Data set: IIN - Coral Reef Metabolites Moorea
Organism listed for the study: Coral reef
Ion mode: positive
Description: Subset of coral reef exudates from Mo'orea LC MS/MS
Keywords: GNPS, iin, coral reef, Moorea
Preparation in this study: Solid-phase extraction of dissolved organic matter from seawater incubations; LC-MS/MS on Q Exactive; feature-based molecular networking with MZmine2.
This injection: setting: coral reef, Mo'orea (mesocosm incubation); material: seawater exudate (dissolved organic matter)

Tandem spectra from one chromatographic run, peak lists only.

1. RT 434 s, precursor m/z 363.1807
m/z = 93.0700, 105.0699, 107.0855, 109.0649, 145.1013, 157.1012, 159.1167, 169.1015, 171.1169, 173.0959, 211.1117, 215.1071, 225.1274, 229.1229, 243.1009, 243.1382, 257.1531, 267.1382, 271.1329, 271.1674, 285.1484, 299.1639, 303.1595, 313.1431, 317.1750, 327.1588, 345.1695, 363.1801
height = 20, 21, 20, 21, 20, 23, 19, 23, 27, 22, 19, 20, 19, 23, 18, 20, 21, 20, 24, 21, 34, 36, 26, 18, 26, 23, 48, 100

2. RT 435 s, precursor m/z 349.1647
m/z = 81.0700, 95.0857, 105.0698, 107.0854, 119.0856, 123.0805, 145.1014, 157.1014, 173.0963, 183.1169, 187.1116, 201.1279, 211.1119, 215.1075, 229.1220, 243.1383, 255.0785, 257.1162, 257.1527, 271.1328, 285.1487, 289.1433, 299.1273, 303.1586, 317.1401, 331.1534, 331.1906, 349.1635
height = 19, 18, 20, 20, 23, 27, 22, 25, 21, 27, 19, 21, 32, 20, 28, 32, 31, 21, 24, 29, 24, 28, 22, 31, 25, 41, 32, 100

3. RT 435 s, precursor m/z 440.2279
m/z = 109.0649, 115.0754, 117.0910, 119.0857, 165.0913, 225.1279, 281.1540, 285.1119, 285.1480, 299.1641, 313.1433, 327.1594, 331.1550, 345.1332, 345.1700, 355.1537, 359.1476, 359.1863, 373.1238, 373.1673, 377.1546, 377.2001, 387.1796, 391.1801, 405.1518, 405.1948, 423.1535, 423.2135
height = 37, 55, 34, 33, 49, 39, 33, 37, 50, 47, 47, 57, 40, 41, 67, 32, 33, 53, 33, 57, 36, 33, 56, 64, 37, 100, 41, 36

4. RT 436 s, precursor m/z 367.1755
m/z = 107.0856, 119.0857, 123.0806, 145.1018, 157.1013, 159.1167, 161.0960, 173.0963, 183.1173, 187.1111, 201.1274, 211.1129, 215.1073, 229.1226, 243.1381, 247.1326, 257.1176, 257.1538, 271.1333, 275.1281, 285.1485, 289.1431, 303.1594, 307.1539, 317.1385, 335.1491, 349.1646, 367.1737
height = 38, 37, 37, 35, 42, 33, 32, 42, 38, 44, 46, 36, 47, 66, 53, 38, 43, 35, 53, 43, 32, 64, 39, 33, 55, 57, 55, 100

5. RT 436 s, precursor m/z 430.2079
m/z = 173.0964, 215.1072, 229.1226, 233.1172, 243.1027, 257.1172, 261.1123, 275.1279, 285.1169, 285.1480, 289.1433, 293.1381, 303.1224, 303.1587, 317.1382, 317.1748, 321.1336, 331.1180, 335.1488, 345.1324, 349.1321, 349.1630, 353.1608, 363.1434, 363.1815, 367.1759, 381.1546, 395.1696
height = 41, 49, 36, 44, 48, 51, 42, 57, 41, 40, 37, 39, 71, 37, 61, 36, 56, 38, 100, 45, 38, 40, 40, 87, 54, 41, 78, 63

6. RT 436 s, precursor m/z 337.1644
m/z = 119.0856, 133.1011, 145.1012, 157.1013, 161.0962, 171.1169, 173.0961, 185.0964, 185.1329, 189.0916, 199.1114, 203.1057, 213.1275, 217.1228, 231.1020, 231.1381, 235.1325, 241.1222, 245.1165, 245.1539, 259.1331, 273.1484, 277.1419, 287.1275, 291.1595, 305.1381, 319.1528, 337.1629
height = 15, 13, 17, 16, 15, 20, 13, 17, 13, 13, 15, 12, 15, 20, 14, 20, 16, 14, 17, 13, 29, 16, 20, 16, 13, 20, 30, 100

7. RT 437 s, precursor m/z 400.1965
m/z = 217.1224, 231.1022, 245.1177, 255.1031, 259.1326, 263.1281, 273.1122, 277.1434, 287.1279, 287.1642, 291.1224, 291.1587, 301.1070, 301.1435, 305.1382, 315.1588, 319.1169, 319.1537, 323.1488, 333.1330, 333.1703, 337.1645, 347.1862, 351.1437, 351.1813, 365.1590, 365.1974, 383.1700
height = 33, 34, 53, 28, 47, 33, 53, 36, 51, 36, 43, 34, 29, 34, 97, 34, 32, 49, 43, 77, 43, 38, 31, 100, 33, 80, 46, 52

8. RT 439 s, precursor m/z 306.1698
m/z = 81.0701, 88.0758, 93.0700, 105.0700, 119.0493, 143.0857, 147.0442, 151.0755, 197.1326, 203.1434, 207.1171, 215.1438, 219.1747, 225.1278, 243.1381, 253.1224, 271.1329, 289.1433, 306.1709
height = 1, 6, 3, 2, 1, 1, 2, 2, 4, 3, 4, 2, 100, 12, 7, 2, 16, 21, 3

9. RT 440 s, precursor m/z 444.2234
m/z = 105.0701, 173.0963, 175.1122, 215.1087, 229.1224, 243.1033, 257.1178, 271.1332, 275.1277, 289.1075, 289.1440, 299.1284, 317.1012, 317.1388, 331.1176, 331.1540, 335.1490, 345.1329, 349.1284, 349.1646, 359.1483, 363.1407, 363.1834, 367.1783, 377.1601, 391.1742, 395.1736, 409.1908
height = 33, 34, 33, 36, 40, 38, 52, 44, 35, 32, 44, 50, 35, 70, 34, 62, 34, 40, 39, 65, 47, 37, 33, 40, 100, 39, 76, 49

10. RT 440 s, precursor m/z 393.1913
m/z = 83.0494, 119.0855, 145.1018, 171.1172, 173.0960, 175.1118, 195.1167, 199.1122, 213.0911, 213.1272, 227.1068, 241.1219, 255.1379, 269.1178, 269.1537, 273.1465, 287.1281, 297.1485, 301.1438, 315.1217, 315.1589, 329.1747, 343.1550, 357.1694, 361.1259, 361.1646, 375.1797, 393.1908
height = 21, 26, 25, 21, 22, 22, 21, 22, 22, 24, 33, 30, 37, 23, 50, 22, 21, 39, 27, 24, 44, 28, 29, 26, 22, 27, 44, 100

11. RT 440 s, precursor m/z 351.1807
m/z = 105.0701, 107.0857, 109.0649, 119.0856, 133.1009, 145.1012, 157.1016, 159.1170, 171.1168, 173.0964, 185.0965, 189.0906, 199.1124, 203.1071, 213.0922, 213.1279, 231.1021, 231.1377, 241.1228, 245.1539, 255.1385, 259.1325, 273.1488, 287.1644, 301.1438, 315.1586, 333.1693, 351.1801
height = 46, 49, 44, 60, 46, 61, 57, 47, 52, 47, 54, 44, 44, 48, 52, 57, 46, 55, 44, 47, 52, 50, 82, 56, 53, 48, 85, 100

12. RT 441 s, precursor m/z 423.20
m/z = 93.0699, 95.0492, 107.0856, 109.0648, 119.0856, 135.0804, 145.1015, 159.0803, 171.1169, 173.0963, 225.1274, 229.1227, 241.1223, 253.1221, 257.1165, 267.1380, 281.1534, 285.1483, 299.1635, 313.1432, 327.1591, 341.1754, 345.1328, 345.1703, 373.1662, 387.1820, 391.1324, 423.2016
height = 13, 15, 15, 15, 15, 16, 14, 16, 13, 13, 14, 15, 14, 13, 14, 15, 13, 16, 16, 13, 18, 13, 15, 20, 13, 15, 14, 100

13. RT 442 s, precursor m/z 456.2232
m/z = 99.0442, 101.0597, 109.0649, 117.0547, 145.1015, 199.1120, 215.1084, 229.1229, 241.1233, 269.1195, 283.1332, 287.1283, 297.1117, 301.1438, 311.1270, 329.1384, 343.1544, 343.1913, 361.1648, 371.1488, 375.1792, 389.1599, 403.1667, 403.2206, 407.1718, 421.1841, 439.2002, 447.3476
height = 81, 58, 44, 40, 43, 41, 42, 38, 39, 40, 54, 51, 37, 52, 41, 81, 68, 46, 76, 57, 44, 92, 50, 54, 99, 100, 46, 44

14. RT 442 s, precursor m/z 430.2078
m/z = 201.0917, 215.1068, 229.1226, 233.1178, 243.1023, 247.1332, 257.1172, 261.1123, 275.1277, 285.1122, 289.1435, 303.1223, 317.1382, 317.1751, 321.1331, 331.1173, 335.1489, 345.1332, 345.1702, 349.1675, 353.1597, 363.1425, 363.1831, 367.1753, 377.2008, 381.1528, 395.1671, 413.1787
height = 44, 50, 44, 49, 45, 50, 58, 59, 45, 43, 49, 81, 68, 62, 67, 62, 74, 44, 65, 48, 52, 92, 52, 42, 54, 100, 79, 42

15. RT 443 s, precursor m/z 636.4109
m/z = 81.0700, 95.0492, 99.0443, 107.0857, 109.0647, 110.0970, 111.0811, 112.1121, 119.0857, 121.0650, 121.1015, 123.0439, 123.0807, 125.0590, 127.0762, 128.1074, 145.1011, 155.0707, 156.1026, 203.1062, 229.1218, 308.2585, 447.3438, 538.3010, 600.3907, 607.2388, 618.4012, 636.4135
height = 3, 4, 3, 4, 5, 3, 3, 14, 4, 4, 4, 3, 3, 3, 3, 4, 3, 3, 3, 3, 3, 9, 3, 5, 20, 3, 61, 100

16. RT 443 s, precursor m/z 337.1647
m/z = 107.0857, 119.0856, 145.1013, 157.1014, 171.1170, 173.0965, 175.1120, 185.0965, 199.1117, 203.1069, 213.1284, 217.0865, 217.1224, 231.1376, 235.1334, 241.1222, 245.1175, 245.1535, 259.1330, 273.1485, 277.1430, 287.1278, 291.1586, 301.1431, 305.1380, 319.1535, 319.1905, 337.1636
height = 27, 25, 24, 26, 30, 23, 33, 23, 30, 31, 30, 26, 35, 29, 30, 26, 32, 24, 54, 33, 28, 31, 29, 22, 33, 39, 24, 100

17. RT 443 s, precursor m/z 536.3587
m/z = 79.0543, 81.0338, 81.0701, 82.0652, 91.0543, 93.0700, 95.0492, 95.0857, 105.0699, 107.0859, 108.0808, 109.0650, 110.0966, 119.0858, 133.0652, 135.0809, 150.1274, 151.0759, 154.1230, 159.0810, 161.0965, 260.2020, 430.3324, 447.3487, 448.3427, 500.3378, 518.3484, 536.3588
height = 1, 1, 2, 1, 1, 4, 1, 2, 1, 1, 1, 2, 56, 1, 1, 1, 1, 1, 1, 1, 1, 1, 6, 1, 13, 4, 16, 100

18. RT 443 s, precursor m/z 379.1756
m/z = 93.0699, 109.0650, 119.0858, 145.1015, 157.1014, 171.1169, 173.0964, 187.1115, 199.1120, 213.1278, 227.1072, 227.1428, 241.1227, 255.1377, 259.1332, 269.1174, 273.1484, 283.1332, 283.1691, 287.1290, 301.1433, 315.1584, 319.1545, 329.1418, 343.1539, 347.1497, 361.1644, 379.1744
height = 17, 19, 19, 20, 22, 20, 20, 19, 26, 20, 20, 18, 26, 27, 20, 18, 25, 21, 18, 18, 33, 19, 21, 18, 18, 29, 31, 100

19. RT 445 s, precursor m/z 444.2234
m/z = 123.0809, 135.0807, 161.0958, 173.0965, 215.1078, 229.1230, 257.1183, 271.1329, 275.1278, 285.1177, 285.1445, 289.1437, 299.1278, 303.1223, 313.1427, 317.1385, 331.1539, 335.1483, 345.1334, 349.1284, 349.1656, 359.1483, 363.1434, 377.1594, 391.1750, 395.1315, 395.1746, 409.1880
height = 39, 41, 41, 57, 47, 46, 59, 60, 48, 49, 49, 50, 77, 46, 42, 86, 73, 55, 50, 42, 62, 65, 54, 100, 42, 43, 96, 71

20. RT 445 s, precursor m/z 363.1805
m/z = 81.0701, 107.0856, 115.0755, 119.0857, 121.1014, 143.0858, 145.1015, 157.1011, 171.1170, 187.1119, 197.1330, 211.1121, 225.1278, 229.1222, 239.1437, 243.1379, 257.1534, 267.1382, 271.1330, 285.1486, 299.1644, 303.1591, 313.1429, 317.1754, 327.1590, 331.1539, 345.1700, 363.1805
height = 19, 21, 49, 21, 21, 19, 19, 28, 23, 19, 22, 23, 25, 19, 19, 22, 25, 27, 24, 38, 38, 23, 20, 29, 19, 23, 47, 100

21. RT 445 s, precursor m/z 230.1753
m/z = 79.0545, 81.0701, 83.0494, 83.0858, 85.0650, 93.0699, 95.0857, 97.0649, 100.0758, 107.0856, 109.1013, 111.0805, 111.1170, 114.0913, 121.1013, 135.1169, 145.1013, 152.1436, 153.1276, 163.1119, 170.1541, 180.1384, 181.1222, 185.1534, 198.1490, 199.1329
height = 3, 5, 1, 2, 1, 5, 4, 6, 1, 7, 2, 2, 3, 2, 3, 31, 3, 16, 20, 7, 6, 6, 2, 1, 100, 2

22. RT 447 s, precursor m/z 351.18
m/z = 107.0856, 119.0858, 123.0805, 145.1013, 157.1013, 171.1171, 175.1123, 185.0966, 185.1331, 213.0914, 213.1274, 227.1076, 227.1438, 231.1020, 231.1378, 241.1230, 245.1177, 245.1546, 255.1382, 273.1483, 287.1641, 291.1227, 291.1580, 301.1431, 315.1588, 333.1690, 333.2063, 351.1798
height = 40, 44, 44, 42, 41, 46, 37, 39, 39, 46, 45, 40, 44, 50, 39, 46, 36, 46, 50, 55, 49, 43, 36, 42, 37, 69, 40, 100

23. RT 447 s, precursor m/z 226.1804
m/z = 81.0708, 83.0857, 84.9599, 95.0855, 97.1015, 107.0861, 109.0656, 109.1020, 110.0966, 121.1018, 124.1129, 137.0840, 137.1331, 138.0915, 143.9978, 144.1752, 162.0077, 165.1273, 167.0862, 180.1748, 198.1854, 208.1698, 226.1803
height = 1, 2, 2, 2, 1, 1, 1, 1, 4, 1, 1, 1, 1, 4, 1, 1, 3, 2, 1, 14, 2, 52, 100

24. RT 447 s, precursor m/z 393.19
m/z = 105.0699, 107.0854, 109.0648, 119.0856, 133.1010, 145.1009, 157.1013, 159.1169, 161.0969, 169.1001, 173.0963, 199.1122, 201.0909, 227.1069, 227.1432, 241.1218, 255.1366, 269.1516, 283.1299, 297.1462, 301.1411, 315.1560, 329.1724, 343.1513, 357.1674, 361.1667, 375.1776, 393.1887
height = 31, 34, 42, 34, 32, 38, 42, 36, 32, 35, 35, 34, 32, 37, 31, 38, 39, 52, 32, 54, 38, 70, 34, 38, 31, 33, 58, 100

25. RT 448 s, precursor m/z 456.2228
m/z = 99.0441, 107.0856, 145.1013, 159.1171, 203.1060, 227.1072, 241.1231, 255.1381, 259.1329, 283.1329, 301.1437, 311.1280, 315.1589, 319.1528, 329.1383, 329.1748, 343.1538, 347.1490, 361.1649, 371.1480, 371.1866, 375.1781, 379.1766, 389.1593, 407.1714, 421.1834, 439.2022, 447.3469
height = 52, 42, 50, 45, 43, 37, 43, 42, 42, 53, 56, 50, 54, 41, 75, 37, 75, 52, 87, 36, 37, 38, 47, 100, 94, 86, 41, 47

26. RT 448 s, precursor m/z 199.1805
m/z = 83.0856, 100.0756, 117.1021, 199.1803
height = 12, 89, 7, 100

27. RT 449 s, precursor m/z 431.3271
m/z = 81.0701, 85.0649, 93.0700, 95.0856, 105.0700, 107.0856, 109.0652, 119.0857, 123.0805, 131.0860, 133.1013, 135.0808, 135.1173, 143.0860, 145.1017, 149.0966, 157.1018, 159.0812, 159.1176, 161.0968, 165.0917, 173.0970, 203.1439, 210.1492, 215.1078, 364.1470, 382.1590, 431.3285
height = 11, 10, 14, 10, 14, 19, 13, 14, 13, 10, 11, 11, 11, 10, 12, 10, 11, 9, 11, 11, 9, 11, 9, 13, 11, 10, 9, 100

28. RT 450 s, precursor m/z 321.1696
m/z = 107.0854, 119.0858, 143.0854, 145.1008, 157.1012, 159.0804, 159.1167, 171.1169, 173.0962, 175.1120, 187.1118, 201.0907, 201.1276, 215.1073, 215.1424, 225.1275, 229.1223, 243.1016, 243.1378, 257.1143, 257.1536, 261.1486, 271.1324, 275.1638, 285.1484, 289.1438, 303.1585, 321.1693
height = 22, 20, 18, 21, 22, 17, 22, 21, 27, 17, 25, 21, 25, 25, 18, 18, 26, 19, 35, 18, 25, 23, 21, 27, 20, 26, 54, 100

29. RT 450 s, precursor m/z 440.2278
m/z = 105.0698, 107.0855, 145.1016, 157.1013, 229.1224, 267.1401, 271.1339, 285.1486, 288.1952, 299.1645, 313.1433, 327.1228, 327.1599, 331.1543, 341.1756, 345.1335, 345.1706, 355.1554, 359.1486, 359.1866, 373.1658, 387.1806, 391.1374, 391.1790, 405.1519, 405.1940, 422.2675, 423.2108
height = 36, 35, 39, 42, 35, 46, 35, 38, 38, 54, 50, 38, 67, 46, 42, 45, 84, 36, 39, 63, 84, 60, 39, 84, 40, 100, 44, 48

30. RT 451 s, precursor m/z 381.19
m/z = 107.0856, 109.0648, 119.0856, 135.0804, 145.1014, 149.0969, 157.1010, 161.0961, 173.0960, 187.1115, 201.0915, 201.1275, 215.1077, 229.1226, 243.1012, 243.1383, 257.1176, 257.1538, 271.1328, 285.1487, 289.1075, 303.1593, 317.1755, 331.1535, 349.1269, 349.1666, 363.1819, 381.1911
height = 49, 49, 63, 52, 51, 48, 53, 53, 64, 51, 47, 50, 57, 68, 58, 71, 50, 56, 73, 65, 48, 68, 49, 69, 59, 50, 66, 100

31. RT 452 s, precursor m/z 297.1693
m/z = 83.0494, 119.0857, 131.0857, 133.1013, 135.0807, 141.0547, 153.0912, 159.0806, 159.1171, 161.1327, 165.0913, 173.1328, 175.1484, 177.0913, 191.1433, 201.1276, 205.0863, 205.1226, 219.1382, 229.1228, 233.1538, 237.1118, 247.1333, 265.1071, 265.1435, 267.1594, 279.1588, 297.1697
height = 42, 69, 41, 82, 47, 62, 49, 49, 56, 89, 68, 75, 70, 54, 46, 86, 72, 47, 96, 47, 48, 58, 67, 52, 42, 61, 100, 79

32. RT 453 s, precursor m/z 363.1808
m/z = 95.0857, 107.0857, 115.0755, 119.0857, 129.0184, 135.0807, 145.1013, 157.1011, 171.1171, 173.0966, 183.1174, 197.1327, 199.1116, 225.1286, 229.1226, 239.1431, 243.1386, 257.1532, 267.1383, 271.1334, 285.1486, 299.1643, 303.1589, 313.1432, 317.1750, 331.1555, 345.1693, 363.1802
height = 17, 17, 72, 21, 20, 20, 22, 23, 20, 17, 19, 20, 20, 17, 19, 19, 19, 27, 19, 20, 40, 26, 22, 18, 19, 21, 39, 100

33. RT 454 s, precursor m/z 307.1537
m/z = 85.0649, 93.0701, 113.0599, 121.1011, 145.1014, 151.0754, 159.1170, 161.0962, 163.0755, 173.0962, 173.1328, 187.1119, 197.0970, 201.0918, 201.1272, 215.1070, 229.1232, 233.1172, 243.1386, 247.1327, 257.1174, 261.1498, 272.1365, 275.1283, 289.1437, 289.1797, 290.1473, 307.1527
height = 57, 21, 31, 20, 28, 21, 31, 21, 29, 36, 20, 43, 20, 21, 27, 39, 43, 27, 22, 46, 43, 21, 29, 46, 33, 31, 42, 100

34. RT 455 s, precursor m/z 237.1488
m/z = 93.0700, 95.0856, 97.0650, 107.0857, 109.0650, 113.0598, 119.0856, 121.1014, 123.0806, 124.0884, 125.0962, 133.1012, 135.0805, 135.1170, 145.1014, 149.0966, 149.1327, 159.1171, 161.0964, 163.1120, 177.0914, 177.1276, 187.1119, 191.1434, 193.1223, 205.1226, 219.1384, 237.1490
height = 7, 3, 4, 5, 3, 8, 3, 4, 34, 7, 18, 4, 3, 7, 10, 3, 5, 7, 3, 6, 6, 16, 5, 3, 5, 7, 10, 100

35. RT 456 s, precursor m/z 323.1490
m/z = 95.0857, 107.0856, 109.0649, 119.0858, 123.0805, 145.1014, 157.1013, 159.1173, 161.0963, 171.1171, 175.1119, 185.0964, 189.0912, 189.1276, 199.1124, 203.1066, 217.1226, 231.1020, 231.1377, 245.1175, 245.1533, 263.1266, 273.1136, 287.1640, 291.1229, 305.1381, 305.1746, 323.1477
height = 24, 27, 24, 26, 26, 28, 35, 32, 23, 30, 28, 28, 28, 26, 23, 41, 50, 48, 27, 49, 24, 30, 29, 23, 38, 31, 38, 100

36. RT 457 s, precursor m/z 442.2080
m/z = 189.0910, 245.1183, 269.1215, 269.1528, 273.1127, 287.1277, 297.1483, 301.1430, 305.1378, 315.1227, 315.1594, 329.1385, 329.1752, 333.1331, 347.1491, 347.1859, 357.1711, 361.1664, 365.1589, 375.1390, 375.1850, 379.1724, 389.1996, 393.1493, 393.2017, 407.1613, 407.2162, 425.1784
height = 50, 59, 49, 54, 58, 68, 50, 49, 49, 66, 53, 53, 70, 69, 95, 75, 50, 44, 45, 70, 68, 45, 53, 100, 68, 76, 82, 51

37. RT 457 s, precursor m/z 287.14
m/z = 81.0700, 93.0700, 95.0496, 105.0699, 107.0857, 121.1013, 131.0856, 135.0805, 147.0442, 147.1169, 149.0961, 157.1013, 159.1169, 175.0157, 177.0910, 195.0521, 195.1174, 199.1116, 209.1174, 223.1125, 227.1073, 227.1438, 231.0786, 237.1118, 241.1230, 251.1146, 269.1169, 269.1525
height = 3, 3, 3, 3, 4, 3, 3, 5, 16, 3, 4, 3, 3, 100, 6, 5, 3, 3, 4, 19, 4, 3, 24, 4, 9, 13, 5, 3

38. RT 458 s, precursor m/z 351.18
m/z = 107.0857, 109.0650, 119.0856, 133.1013, 145.1013, 157.1012, 171.1173, 173.0964, 175.1120, 185.0961, 185.1327, 199.1115, 203.1063, 213.0920, 213.1280, 227.1070, 231.1022, 231.1383, 241.1224, 245.1172, 255.1380, 259.1324, 273.1488, 287.1642, 301.1434, 315.1593, 333.1701, 351.1801
height = 34, 38, 36, 41, 45, 46, 51, 43, 35, 34, 46, 42, 39, 37, 52, 34, 35, 45, 41, 40, 52, 34, 56, 52, 50, 46, 65, 100

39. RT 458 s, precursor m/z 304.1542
m/z = 131.0858, 135.0802, 147.0442, 149.0598, 149.0960, 153.0541, 173.0599, 175.0157, 177.0911, 179.0702, 191.1064, 195.1012, 195.1165, 197.0960, 197.1328, 205.0866, 208.0883, 209.1172, 219.1019, 223.1124, 231.0783, 237.1125, 241.1236, 251.1061, 255.1232, 269.1172, 287.1271, 304.1554
height = 6, 7, 64, 12, 6, 4, 5, 56, 16, 6, 4, 4, 5, 5, 14, 5, 6, 18, 7, 99, 52, 14, 48, 5, 11, 89, 100, 13

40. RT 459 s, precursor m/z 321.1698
m/z = 107.0856, 109.0649, 133.1012, 145.1015, 157.1014, 159.1168, 161.0960, 171.1173, 173.0962, 173.1328, 183.1171, 187.1124, 201.0910, 201.1277, 215.1075, 215.1431, 225.1281, 229.1229, 243.1384, 257.1541, 261.1495, 271.1333, 275.1644, 285.1483, 289.1435, 303.1590, 303.1949, 321.1690
height = 26, 24, 20, 29, 26, 25, 21, 22, 29, 24, 21, 27, 22, 27, 24, 24, 22, 34, 40, 31, 30, 23, 25, 20, 32, 50, 26, 100

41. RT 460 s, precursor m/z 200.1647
m/z = 79.0546, 81.0702, 83.0494, 83.0858, 85.0650, 91.0544, 93.0701, 95.0857, 97.0650, 97.1012, 99.0806, 105.0701, 107.0858, 109.0651, 119.0857, 121.1014, 123.0806, 123.1170, 127.0756, 128.9511, 135.1168, 137.1327, 147.1170, 153.1276, 165.1277, 182.1539, 183.1382, 200.1647
height = 7, 100, 2, 8, 51, 10, 5, 100, 9, 2, 9, 14, 6, 2, 16, 13, 4, 17, 2, 2, 3, 9, 59, 2, 42, 2, 20, 8

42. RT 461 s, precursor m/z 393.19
m/z = 93.0704, 105.0701, 109.0648, 119.0856, 135.0804, 145.1012, 157.1011, 159.1174, 171.1168, 173.0970, 201.0905, 213.1276, 227.1074, 241.1227, 255.1386, 269.1546, 273.1483, 283.1336, 287.1613, 297.1494, 301.1445, 315.1600, 329.1760, 333.1708, 343.1549, 361.1670, 375.1794, 393.1914
height = 25, 27, 28, 32, 24, 25, 29, 24, 24, 27, 25, 26, 27, 28, 42, 41, 27, 36, 24, 34, 31, 40, 27, 30, 38, 34, 34, 100

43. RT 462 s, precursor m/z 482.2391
m/z = 95.0494, 107.0857, 109.1014, 119.0856, 133.1013, 135.0808, 143.0860, 145.1015, 153.0915, 157.1015, 173.0964, 238.1442, 241.1230, 267.1385, 295.1332, 313.1432, 315.1592, 337.1437, 341.1749, 355.1535, 369.1701, 387.1805, 397.1645, 401.1964, 415.1731, 433.1877, 447.1992, 447.3459
height = 33, 50, 35, 34, 39, 44, 34, 34, 38, 34, 38, 45, 33, 42, 35, 37, 33, 40, 47, 44, 54, 41, 41, 43, 68, 47, 100, 42

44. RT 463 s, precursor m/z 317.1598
m/z = 93.0699, 97.0649, 99.0442, 109.1013, 111.0804, 123.0442, 137.0599, 137.0962, 139.0756, 141.0548, 155.0705, 159.0654, 165.0550, 179.1065, 183.0657, 187.0604, 195.1380, 197.0807, 197.1172, 213.1488, 221.1169, 225.1116, 227.1640, 239.1273, 243.1229, 253.1429, 257.1381, 285.1327
height = 4, 21, 9, 6, 4, 12, 7, 4, 7, 100, 8, 35, 7, 5, 8, 85, 7, 5, 19, 5, 4, 10, 5, 18, 99, 7, 34, 16

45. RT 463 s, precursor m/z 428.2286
m/z = 231.1014, 241.1226, 245.1180, 255.1384, 259.0970, 273.1488, 283.1328, 287.1282, 287.1642, 301.1072, 301.1433, 315.1593, 319.1181, 319.1540, 329.1385, 333.1331, 333.1698, 343.1544, 347.1497, 347.1864, 361.1277, 361.1652, 365.1986, 375.1803, 379.1326, 379.1786, 393.1942, 411.2084
height = 35, 44, 34, 58, 33, 48, 46, 36, 34, 33, 62, 65, 33, 43, 40, 42, 64, 47, 45, 35, 36, 100, 32, 46, 49, 73, 97, 43

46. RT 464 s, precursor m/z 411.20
m/z = 81.0701, 95.0856, 107.0856, 109.0651, 135.0807, 151.0756, 157.1014, 161.0964, 189.0910, 199.1124, 213.0922, 213.1269, 227.1083, 241.1225, 255.1369, 259.0967, 269.1542, 283.1328, 283.2379, 287.1268, 301.1438, 315.1587, 333.1698, 343.1552, 360.0318, 361.1645, 362.1689, 393.1905
height = 66, 58, 58, 69, 60, 56, 72, 56, 62, 57, 66, 63, 62, 72, 61, 58, 57, 84, 59, 62, 100, 83, 70, 64, 65, 90, 63, 57

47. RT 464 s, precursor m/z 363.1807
m/z = 93.0701, 107.0853, 119.0862, 129.0184, 133.1013, 145.1015, 157.1016, 183.1172, 185.0810, 187.1113, 197.1329, 211.1125, 215.1072, 225.1280, 229.1223, 239.1442, 243.1385, 257.1537, 271.1689, 285.1485, 299.1640, 303.1584, 313.1430, 317.1749, 327.1588, 331.1548, 345.1699, 363.1798
height = 19, 21, 23, 91, 19, 18, 23, 21, 31, 19, 21, 19, 22, 22, 21, 18, 24, 22, 25, 42, 34, 24, 18, 28, 23, 24, 62, 100

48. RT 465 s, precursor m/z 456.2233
m/z = 107.0857, 131.0705, 145.0863, 171.1174, 187.1121, 203.1071, 229.1227, 241.1229, 269.1174, 273.1129, 283.1335, 287.1285, 301.1434, 311.1282, 315.1592, 329.1385, 343.1568, 343.1882, 347.1496, 357.1360, 361.1653, 375.1409, 379.1779, 389.1555, 389.1983, 407.1702, 421.1812, 439.2010
height = 39, 60, 38, 41, 40, 38, 38, 38, 39, 38, 49, 44, 66, 51, 42, 72, 52, 48, 51, 44, 70, 47, 47, 100, 53, 95, 78, 43

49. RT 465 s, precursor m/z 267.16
m/z = 93.0701, 95.0857, 97.0650, 107.0857, 109.0650, 119.0858, 123.0807, 133.1013, 139.0755, 147.0805, 147.1170, 151.0759, 151.1118, 161.0963, 165.0914, 175.0760, 175.1121, 189.0913, 189.1277, 193.1224, 207.1027, 207.1383, 207.1852, 217.1227, 235.0982, 235.1332, 249.1489, 267.1595
height = 17, 17, 30, 16, 14, 20, 14, 18, 12, 18, 14, 17, 18, 19, 15, 15, 16, 19, 38, 35, 18, 100, 14, 62, 12, 100, 27, 95

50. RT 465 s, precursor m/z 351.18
m/z = 105.0702, 107.0857, 119.0857, 143.0861, 145.1015, 157.1016, 159.1169, 171.1173, 173.0964, 185.1328, 199.1119, 203.1064, 213.1278, 231.1014, 245.1172, 245.1538, 255.1387, 259.1337, 273.1484, 287.1644, 291.1592, 301.1434, 315.1588, 315.1960, 319.1543, 333.1692, 333.2058, 351.1801
height = 37, 41, 38, 34, 42, 39, 40, 49, 37, 35, 40, 37, 41, 36, 35, 37, 41, 42, 75, 36, 40, 43, 38, 40, 41, 58, 35, 100

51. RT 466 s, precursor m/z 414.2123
m/z = 109.0650, 165.0918, 189.0909, 192.1386, 199.1125, 217.1228, 227.1077, 231.1394, 241.1234, 245.1180, 259.1326, 269.1172, 273.1484, 287.1280, 291.1591, 301.1438, 305.1382, 315.1229, 319.1546, 329.1375, 333.1347, 333.1692, 337.1646, 347.1493, 351.1804, 365.1595, 379.1748, 397.1884
height = 37, 38, 39, 34, 36, 40, 44, 35, 48, 45, 58, 39, 35, 87, 36, 65, 53, 47, 86, 35, 43, 43, 37, 75, 45, 100, 89, 52
